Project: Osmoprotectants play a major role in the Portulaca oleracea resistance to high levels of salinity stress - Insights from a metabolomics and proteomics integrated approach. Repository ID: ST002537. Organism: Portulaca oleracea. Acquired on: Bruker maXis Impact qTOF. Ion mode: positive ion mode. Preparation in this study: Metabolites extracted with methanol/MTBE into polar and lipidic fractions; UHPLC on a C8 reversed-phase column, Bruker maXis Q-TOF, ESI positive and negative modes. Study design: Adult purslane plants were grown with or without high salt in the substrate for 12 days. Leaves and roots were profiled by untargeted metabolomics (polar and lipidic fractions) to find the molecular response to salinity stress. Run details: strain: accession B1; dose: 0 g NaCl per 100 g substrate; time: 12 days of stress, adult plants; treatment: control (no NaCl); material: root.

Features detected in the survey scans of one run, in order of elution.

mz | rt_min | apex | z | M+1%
250.2 | 15.50 | 1.4e3 | - | -
548.4 | 15.54 | 1.5e3 | - | -
319.3 | 15.54 | 1.1e3 | - | -
393.3 | 15.55 | 1.4e3 | - | -
477.8 | 15.55 | 1.5e3 | - | -
585.4 | 15.55 | 1.4e3 | - | -
256.3 | 15.56 | 2.0e3 | - | -
349.2 | 15.56 | 1.6e3 | - | -
393.3 | 15.57 | 1.8e3 | - | -
537.9 | 15.58 | 1.3e3 | - | -
242.2 | 15.59 | 2.4e3 | - | -
393.3 | 15.59 | 1.9e3 | - | -
243.2 | 15.59 | 1.7e3 | - | -
250.2 | 15.60 | 1.6e3 | - | -
561.4 | 15.62 | 1.4e3 | - | -
307.2 | 15.63 | 2.0e3 | - | -
548.4 | 15.64 | 1.4e3 | - | -
636.0 | 15.65 | 2.2e3 | - | -
393.3 | 15.65 | 2.0e3 | - | -
521.3 | 15.66 | 1.3e3 | - | -
571.5 | 15.66 | 1.2e3 | - | -
640.4 | 15.66 | 1.8e3 | - | -
615.5 | 15.66 | 1.3e3 | - | -
393.3 | 15.67 | 1.8e3 | - | -
283.2 | 15.67 | 1.3e3 | - | -
468.4 | 15.68 | 2.2e3 | - | -
194.1 | 15.68 | 2.0e3 | - | -
243.9 | 15.68 | 1.7e3 | - | -
344.3 | 15.68 | 1.7e3 | - | -
263.2 | 15.69 | 2.2e3 | - | -
239.1 | 15.69 | 1.7e3 | - | -
551.8 | 15.69 | 1.4e3 | - | -
707.5 | 15.69 | 1.8e3 | - | -
699.4 | 15.69 | 1.5e3 | - | -
751.5 | 15.69 | 1.3e3 | - | -
694.4 | 15.70 | 2.0e3 | - | -
493.9 | 15.70 | 1.5e3 | - | -
141.1 | 15.70 | 1.3e3 | - | -
527.4 | 15.71 | 1.9e3 | - | -
339.3 | 15.71 | 1.4e3 | - | -
576.4 | 15.71 | 1.4e3 | - | -
655.3 | 15.71 | 2.1e3 | - | -
573.9 | 15.71 | 1.6e3 | - | -
569.4 | 15.72 | 2.0e3 | - | -
644.5 | 15.72 | 1.8e3 | - | -
349.2 | 15.74 | 1.8e3 | - | -
393.3 | 15.74 | 1.8e3 | - | -
605.4 | 15.75 | 2.3e3 | - | -
421.3 | 15.75 | 2.2e3 | - | -
169.0 | 15.75 | 1.5e3 | - | -
474.3 | 15.75 | 1.3e3 | - | -
574.4 | 15.75 | 1.2e3 | - | -
393.3 | 15.76 | 1.7e3 | - | -
84.1 | 15.76 | 1.6e3 | - | -
585.4 | 15.77 | 1.6e3 | - | -
98.5 | 15.78 | 1.4e3 | - | -
435.2 | 15.78 | 2.4e3 | - | -
283.2 | 15.78 | 1.3e3 | - | -
533.3 | 15.79 | 1.5e3 | - | -
447.3 | 15.79 | 1.5e3 | - | -
532.4 | 15.79 | 1.5e3 | - | -
451.4 | 15.80 | 1.8e3 | - | -
393.3 | 15.80 | 1.8e3 | - | -
551.9 | 15.80 | 1.6e3 | - | -
323.1 | 15.80 | 1.6e3 | - | -
527.4 | 15.81 | 2.4e3 | - | -
107.1 | 15.81 | 2.0e3 | - | -
336.3 | 15.81 | 1.5e3 | - | -
162.0 | 15.81 | 1.5e3 | - | -
194.1 | 15.82 | 1.8e3 | - | -
261.9 | 15.82 | 1.2e3 | - | -
445.3 | 15.83 | 2.2e3 | - | -
371.2 | 15.83 | 1.8e3 | - | -
723.0 | 15.83 | 1.3e3 | - | -
527.4 | 15.83 | 2.2e3 | - | -
549.4 | 15.84 | 1.5e3 | - | -
403.2 | 15.85 | 1.7e3 | - | -
659.5 | 15.85 | 1.6e3 | - | -
393.3 | 15.85 | 1.7e3 | - | -
640.4 | 15.85 | 1.4e3 | - | -
551.9 | 15.86 | 1.6e3 | - | -
569.4 | 15.87 | 2.0e3 | - | -
664.5 | 15.87 | 1.6e3 | - | -
702.5 | 15.88 | 2.4e3 | - | -
370.3 | 15.88 | 2.0e3 | - | -
679.4 | 15.88 | 1.7e3 | - | -
239.1 | 15.89 | 1.2e3 | - | -
427.2 | 15.90 | 2.1e3 | - | -
548.4 | 15.90 | 1.9e3 | - | -
530.4 | 15.90 | 1.8e3 | - | -
100.5 | 15.90 | 1.5e3 | - | -
160.0 | 15.90 | 1.3e3 | - | -
98.5 | 15.91 | 1.7e3 | - | -
523.6 | 15.91 | 1.1e3 | - | -
147.0 | 15.92 | 1.6e3 | - | -
162.0 | 15.93 | 1.4e3 | - | -
548.4 | 15.93 | 1.7e3 | - | -
723.0 | 15.94 | 1.2e3 | - | -
226.2 | 15.95 | 1.4e3 | - | -
84.1 | 15.95 | 1.3e3 | - | -
371.3 | 15.95 | 2.4e3 | - | -
638.4 | 15.96 | 1.9e3 | - | -
508.4 | 15.97 | 1.9e3 | - | -
465.4 | 15.97 | 1.8e3 | - | -
245.2 | 15.98 | 2.2e3 | - | -
393.3 | 15.98 | 2.1e3 | - | -
532.4 | 15.98 | 2.1e3 | - | -
510.3 | 15.98 | 1.9e3 | - | -
751.5 | 15.98 | 1.3e3 | - | -
91.0 | 15.98 | 1.2e3 | - | -
383.3 | 15.98 | 1.2e3 | - | -
577.9 | 15.99 | 1.6e3 | - | -
663.5 | 15.99 | 2.0e3 | - | -
647.4 | 16.00 | 1.7e3 | - | -
245.2 | 16.00 | 2.4e3 | - | -
250.2 | 16.00 | 2.3e3 | - | -
696.5 | 16.00 | 1.6e3 | - | -
634.5 | 16.00 | 1.2e3 | - | -
642.5 | 16.01 | 2.3e3 | - | -
98.5 | 16.01 | 1.5e3 | - | -
194.1 | 16.01 | 1.3e3 | - | -
603.4 | 16.02 | 2.3e3 | - | -
109.5 | 16.02 | 1.9e3 | - | -
483.4 | 16.02 | 2.3e3 | - | -
598.5 | 16.03 | 2.3e3 | - | -
585.4 | 16.03 | 2.0e3 | - | -
663.5 | 16.03 | 1.7e3 | - | -
559.4 | 16.04 | 2.4e3 | - | -
582.4 | 16.04 | 1.8e3 | - | -
160.0 | 16.04 | 1.4e3 | - | -
459.3 | 16.04 | 2.2e3 | - | -
554.4 | 16.05 | 1.9e3 | - | -
371.2 | 16.05 | 1.8e3 | - | -
485.9 | 16.05 | 1.5e3 | - | -
679.4 | 16.05 | 1.7e3 | - | -
81.0 | 16.05 | 1.4e3 | - | -
584.5 | 16.05 | 1.3e3 | - | -
580.4 | 16.06 | 2.1e3 | - | -
515.4 | 16.06 | 2.3e3 | - | -
656.5 | 16.06 | 1.4e3 | - | -
546.4 | 16.06 | 1.4e3 | - | -
106.0 | 16.06 | 1.4e3 | - | -
383.3 | 16.07 | 1.5e3 | - | -
754.5 | 16.07 | 2.1e3 | - | -
576.4 | 16.07 | 2.0e3 | - | -
327.2 | 16.09 | 1.3e3 | - | -
427.3 | 16.09 | 1.6e3 | - | -
325.3 | 16.09 | 1.2e3 | - | -
725.5 | 16.10 | 2.1e3 | - | -
393.3 | 16.10 | 2.1e3 | - | -
363.3 | 16.10 | 1.6e3 | - | -
439.4 | 16.10 | 1.8e3 | - | -
245.1 | 16.10 | 1.6e3 | - | -
239.1 | 16.12 | 2.4e3 | - | -
385.3 | 16.12 | 2.2e3 | - | -
612.5 | 16.12 | 1.7e3 | - | -
551.6 | 16.12 | 1.5e3 | - | -
283.2 | 16.12 | 1.7e3 | - | -
150.1 | 16.13 | 2.1e3 | - | -
353.3 | 16.13 | 1.3e3 | - | -
393.3 | 16.14 | 1.8e3 | - | -
545.4 | 16.14 | 1.7e3 | - | -
485.4 | 16.14 | 1.4e3 | - | -
751.5 | 16.15 | 1.6e3 | - | -
635.4 | 16.15 | 1.3e3 | - | -
723.0 | 16.15 | 1.5e3 | - | -
393.3 | 16.16 | 2.0e3 | - | -
301.1 | 16.16 | 1.9e3 | - | -
540.4 | 16.16 | 1.5e3 | - | -
501.4 | 16.16 | 1.5e3 | - | -
385.3 | 16.17 | 2.0e3 | - | -
754.5 | 16.17 | 1.5e3 | - | -
524.5 | 16.17 | 1.4e3 | - | -
441.3 | 16.18 | 2.1e3 | - | -
325.3 | 16.18 | 1.2e3 | - | -
383.2 | 16.19 | 1.3e3 | - | -
551.6 | 16.19 | 1.3e3 | - | -
469.3 | 16.20 | 1.8e3 | - | -
658.5 | 16.21 | 1.5e3 | - | -
698.4 | 16.21 | 1.5e3 | - | -
494.6 | 16.22 | 1.4e3 | - | -
485.4 | 16.22 | 1.6e3 | - | -
238.1 | 16.22 | 1.4e3 | - | -
385.3 | 16.23 | 2.3e3 | - | -
571.5 | 16.23 | 1.5e3 | - | -
339.3 | 16.23 | 1.3e3 | - | -
693.5 | 16.24 | 2.3e3 | - | -
751.5 | 16.24 | 1.5e3 | - | -
532.4 | 16.25 | 1.5e3 | - | -
754.5 | 16.25 | 1.5e3 | - | -
393.3 | 16.27 | 2.3e3 | - | -
363.3 | 16.27 | 1.9e3 | - | -
591.4 | 16.27 | 1.7e3 | - | -
81.0 | 16.27 | 1.5e3 | - | -
694.0 | 16.28 | 1.9e3 | - | -
109.5 | 16.28 | 1.4e3 | - | -
415.3 | 16.29 | 1.5e3 | - | -
723.0 | 16.29 | 1.4e3 | - | -
527.4 | 16.29 | 1.4e3 | - | -
151.1 | 16.30 | 1.1e3 | - | -
725.0 | 16.30 | 2.3e3 | - | -
385.3 | 16.30 | 1.8e3 | - | -
722.5 | 16.31 | 2.1e3 | - | -
319.3 | 16.31 | 1.2e3 | - | -
393.3 | 16.31 | 1.9e3 | - | -
301.1 | 16.31 | 1.8e3 | - | -
106.0 | 16.31 | 1.7e3 | - | -
371.3 | 16.32 | 2.1e3 | - | -
91.0 | 16.32 | 1.8e3 | - | -
394.4 | 16.32 | 1.5e3 | - | -
81.0 | 16.35 | 1.5e3 | - | -
304.3 | 16.36 | 2.2e3 | - | -
385.3 | 16.36 | 1.7e3 | - | -
100.1 | 16.36 | 1.2e3 | - | -
551.6 | 16.36 | 1.7e3 | - | -
256.3 | 16.37 | 2.1e3 | - | -
697.0 | 16.38 | 1.4e3 | - | -
339.3 | 16.39 | 2.1e3 | - | -
723.0 | 16.39 | 1.4e3 | - | -
297.2 | 16.39 | 1.3e3 | - | -
256.3 | 16.41 | 2.1e3 | - | -
109.5 | 16.41 | 1.3e3 | - | -
160.0 | 16.42 | 2.2e3 | - | -
162.0 | 16.42 | 1.6e3 | - | -
752.0 | 16.42 | 1.3e3 | - | -
150.1 | 16.43 | 1.9e3 | - | -
684.6 | 16.43 | 1.2e3 | - | -
494.6 | 16.44 | 2.0e3 | - | -
751.5 | 16.44 | 1.8e3 | - | -
575.4 | 16.44 | 1.1e3 | - | -
81.0 | 16.45 | 1.9e3 | - | -
167.0 | 16.46 | 1.7e3 | - | -
429.3 | 16.46 | 1.2e3 | - | -
353.3 | 16.46 | 2.2e3 | - | -
391.3 | 16.46 | 1.6e3 | - | -
279.2 | 16.47 | 1.9e3 | - | -
385.3 | 16.47 | 1.5e3 | - | -
98.0 | 16.47 | 1.5e3 | - | -
224.1 | 16.49 | 1.8e3 | - | -
283.3 | 16.50 | 1.9e3 | - | -
640.5 | 16.50 | 1.4e3 | - | -
385.3 | 16.50 | 1.3e3 | - | -
245.1 | 16.50 | 1.3e3 | - | -
91.0 | 16.51 | 1.3e3 | - | -
325.3 | 16.51 | 1.3e3 | - | -
531.4 | 16.52 | 1.3e3 | - | -
494.6 | 16.54 | 1.5e3 | - | -
372.3 | 16.54 | 1.4e3 | - | -
457.3 | 16.55 | 1.9e3 | - | -
610.2 | 16.55 | 1.5e3 | - | -
147.1 | 16.56 | 1.8e3 | - | -
385.3 | 16.56 | 1.8e3 | - | -
698.5 | 16.56 | 1.4e3 | - | -
241.2 | 16.56 | 2.1e3 | - | -
754.5 | 16.56 | 2.1e3 | - | -
684.6 | 16.56 | 1.5e3 | - | -
575.1 | 16.56 | 1.4e3 | - | -
150.1 | 16.57 | 1.8e3 | - | -
162.0 | 16.57 | 1.5e3 | - | -
395.3 | 16.58 | 1.5e3 | - | -
383.3 | 16.59 | 1.6e3 | - | -
129.1 | 16.59 | 1.6e3 | - | -
349.2 | 16.59 | 2.3e3 | - | -
754.0 | 16.59 | 2.0e3 | - | -
270.3 | 16.59 | 1.7e3 | - | -
372.3 | 16.59 | 1.7e3 | - | -
496.3 | 16.60 | 1.5e3 | - | -
501.4 | 16.62 | 1.8e3 | - | -
496.3 | 16.62 | 2.0e3 | - | -
722.5 | 16.63 | 1.7e3 | - | -
458.3 | 16.63 | 1.6e3 | - | -
557.4 | 16.64 | 1.4e3 | - | -
195.1 | 16.65 | 2.2e3 | - | -
640.5 | 16.65 | 1.8e3 | - | -
239.1 | 16.65 | 1.5e3 | - | -
339.3 | 16.65 | 1.5e3 | - | -
557.4 | 16.65 | 1.4e3 | - | -
325.3 | 16.65 | 1.6e3 | - | -
162.0 | 16.66 | 1.3e3 | - | -
473.2 | 16.66 | 2.1e3 | - | -
96.0 | 16.66 | 1.9e3 | - | -
494.6 | 16.66 | 1.7e3 | - | -
391.3 | 16.66 | 1.4e3 | - | -
601.5 | 16.66 | 1.3e3 | - | -
694.0 | 16.67 | 1.6e3 | - | -
557.1 | 16.67 | 1.3e3 | - | -
452.4 | 16.67 | 1.0e3 | - | -
570.5 | 16.68 | 1.4e3 | - | -
88.0 | 16.68 | 2.0e3 | - | -
194.1 | 16.69 | 1.5e3 | - | -
106.0 | 16.69 | 1.5e3 | - | -
610.2 | 16.70 | 1.4e3 | - | -
596.5 | 16.70 | 1.8e3 | - | -
160.0 | 16.70 | 1.5e3 | - | -
211.0 | 16.71 | 2.0e3 | - | -
547.2 | 16.71 | 1.2e3 | - | -
385.3 | 16.71 | 1.2e3 | - | -
436.3 | 16.71 | 1.4e3 | - | -
193.0 | 16.72 | 1.8e3 | - | -
394.3 | 16.72 | 1.8e3 | - | -
391.3 | 16.73 | 1.9e3 | - | -
751.5 | 16.73 | 1.5e3 | - | -
496.4 | 16.73 | 1.3e3 | - | -
601.5 | 16.75 | 1.3e3 | - | -
377.3 | 16.75 | 1.5e3 | - | -
664.5 | 16.76 | 2.3e3 | - | -
477.8 | 16.76 | 1.6e3 | - | -
725.0 | 16.76 | 1.8e3 | - | -
526.4 | 16.77 | 1.5e3 | - | -
482.4 | 16.77 | 1.4e3 | - | -
501.4 | 16.77 | 1.5e3 | - | -
610.2 | 16.78 | 1.2e3 | - | -
142.0 | 16.78 | 1.1e3 | - | -
611.9 | 16.79 | 2.0e3 | - | -
557.4 | 16.79 | 1.6e3 | - | -
469.4 | 16.79 | 1.6e3 | - | -
409.3 | 16.79 | 1.4e3 | - | -
162.0 | 16.80 | 1.6e3 | - | -
606.9 | 16.81 | 1.9e3 | - | -
611.4 | 16.83 | 2.2e3 | - | -
513.4 | 16.83 | 2.1e3 | - | -
160.0 | 16.83 | 1.6e3 | - | -
725.0 | 16.83 | 1.3e3 | - | -
301.1 | 16.85 | 2.0e3 | - | -
403.1 | 16.85 | 1.4e3 | - | -
469.4 | 16.86 | 2.1e3 | - | -
339.3 | 16.86 | 1.7e3 | - | -
665.0 | 16.86 | 1.6e3 | - | -
367.1 | 16.89 | 2.3e3 | - | -
372.2 | 16.89 | 2.0e3 | - | -
425.4 | 16.89 | 1.8e3 | - | -
469.4 | 16.90 | 1.9e3 | - | -
539.3 | 16.90 | 1.2e3 | - | -
757.0 | 16.91 | 1.9e3 | - | -
357.1 | 16.91 | 1.6e3 | - | -
610.0 | 16.91 | 1.4e3 | - | -
339.3 | 16.92 | 1.9e3 | - | -
507.1 | 16.92 | 1.7e3 | - | -
727.5 | 16.92 | 1.7e3 | - | -
785.5 | 16.92 | 1.5e3 | - | -
612.4 | 16.92 | 1.3e3 | - | -
670.4 | 16.93 | 1.9e3 | - | -
362.9 | 16.93 | 2.4e3 | - | -
179.1 | 16.93 | 1.6e3 | - | -
523.6 | 16.93 | 1.3e3 | - | -
455.1 | 16.94 | 2.1e3 | - | -
103.1 | 16.94 | 2.1e3 | - | -
545.4 | 16.94 | 1.9e3 | - | -
430.9 | 16.94 | 1.6e3 | - | -
756.5 | 16.95 | 1.9e3 | - | -
531.4 | 16.95 | 1.8e3 | - | -
458.4 | 16.95 | 1.8e3 | - | -
150.1 | 16.95 | 1.7e3 | - | -
310.9 | 16.95 | 2.1e3 | - | -
294.9 | 16.95 | 1.7e3 | - | -
786.0 | 16.95 | 1.4e3 | - | -
626.4 | 16.96 | 1.4e3 | - | -
619.4 | 16.97 | 2.0e3 | - | -
304.3 | 16.97 | 1.3e3 | - | -
232.9 | 16.97 | 2.1e3 | - | -
557.1 | 16.98 | 1.9e3 | - | -
668.0 | 16.98 | 1.3e3 | - | -
598.8 | 16.98 | 1.2e3 | - | -
754.5 | 16.98 | 1.4e3 | - | -
473.3 | 16.99 | 1.2e3 | - | -
250.9 | 16.99 | 1.2e3 | - | -
530.8 | 17.00 | 1.4e3 | - | -
409.3 | 17.00 | 1.9e3 | - | -
429.3 | 17.00 | 1.6e3 | - | -
614.8 | 17.00 | 1.6e3 | - | -
496.8 | 17.00 | 1.5e3 | - | -
619.9 | 17.00 | 1.3e3 | - | -
677.9 | 17.01 | 1.6e3 | - | -
122.1 | 17.01 | 1.5e3 | - | -
266.8 | 17.01 | 2.1e3 | - | -
546.8 | 17.02 | 2.1e3 | - | -
510.8 | 17.02 | 1.7e3 | - | -
630.8 | 17.02 | 1.4e3 | - | -
365.2 | 17.02 | 1.4e3 | - | -
606.4 | 17.02 | 2.2e3 | - | -
616.9 | 17.02 | 1.9e3 | - | -
562.8 | 17.02 | 1.9e3 | - | -
409.3 | 17.02 | 1.9e3 | - | -
371.3 | 17.03 | 1.6e3 | - | -
412.8 | 17.03 | 1.3e3 | - | -
341.2 | 17.03 | 2.4e3 | - | -
610.2 | 17.03 | 1.6e3 | - | -
232.1 | 17.04 | 1.8e3 | - | -
674.9 | 17.05 | 2.1e3 | - | -
617.4 | 17.05 | 1.8e3 | - | -
675.4 | 17.05 | 1.7e3 | - | -
551.6 | 17.05 | 1.5e3 | - | -
494.6 | 17.05 | 2.1e3 | - | -
523.6 | 17.05 | 1.6e3 | - | -
606.4 | 17.06 | 2.2e3 | - | -
752.0 | 17.06 | 1.1e3 | - | -
751.5 | 17.06 | 2.1e3 | - | -
607.0 | 17.06 | 1.8e3 | - | -
471.1 | 17.06 | 1.6e3 | - | -
277.1 | 17.06 | 1.4e3 | - | -
